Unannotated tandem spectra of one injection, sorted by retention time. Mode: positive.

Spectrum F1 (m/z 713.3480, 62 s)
strong (>30%): 543.2407
medium (5-30%): 260.1242 430.1928 544.2436 600.2626 713.3465
weak (<5%): 171.0765 171.1127 284.1241 317.1453 525.2294

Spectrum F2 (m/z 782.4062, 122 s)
strong (>30%): 456.2453 626.3145
medium (5-30%): 171.0764 268.1294 339.1663 359.1925 438.1983 457.2484 509.2352 608.3041 627.3177
weak (<5%): 481.2409 510.2374 513.2665

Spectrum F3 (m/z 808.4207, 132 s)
strong (>30%): 470.2246 808.4200
medium (5-30%): 226.1187 229.1181 323.1714 356.1451 373.1718 436.2559 471.2273 505.2762 562.2986 580.2703 580.3098
weak (<5%): 259.0924

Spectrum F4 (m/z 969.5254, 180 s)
strong (>30%): 270.1085 341.1819 369.1769 456.2086 482.2607 484.2039 597.2879 628.3300 710.3717
medium (5-30%): 147.0764 213.0869 260.1606 323.1712 454.2657

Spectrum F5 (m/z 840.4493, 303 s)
strong (>30%): 303.1703 344.1969 533.2755
medium (5-30%): 120.0807 231.1131 249.1231 304.1742 330.1812 345.2009 362.2073 450.2388 534.2797 551.2863 632.3447

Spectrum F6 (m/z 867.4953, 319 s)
strong (>30%): 303.1704 344.1970 450.2385 533.2755 632.3445
medium (5-30%): 120.0809 304.1742 330.1819 362.2080 534.2787 551.2855 633.3511 822.3795 823.3798

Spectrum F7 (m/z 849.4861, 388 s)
strong (>30%): 303.1703 344.1970 533.2757
medium (5-30%): 120.0807 231.1129 304.1739 330.1813 345.2005 401.2187 450.2390 514.3019 534.2787 615.3502 632.3442

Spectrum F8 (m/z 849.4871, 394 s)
strong (>30%): 303.1703 344.1970 533.2756
medium (5-30%): 120.0808 231.1129 304.1736 330.1815 450.2395 502.2665 514.3032 534.2800 604.3492 615.3514 632.3463

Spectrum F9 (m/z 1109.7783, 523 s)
strong (>30%): 227.1755 229.1183 328.1869 380.2803 398.2899 441.2706 493.3640 511.3740 624.4579 685.4493
medium (5-30%): 342.2030 395.2648 554.3547 686.4525

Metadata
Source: Bacillus sp. BK100
MS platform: Q Exactive
Preparation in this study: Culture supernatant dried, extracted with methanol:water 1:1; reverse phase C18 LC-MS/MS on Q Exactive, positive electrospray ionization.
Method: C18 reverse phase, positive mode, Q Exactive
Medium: R2A
Strain: Bacillus sp. BK100
Extract: methanol-water (1:1)
Material: culture supernatant
Project: Populus trees 153 microbial isolates
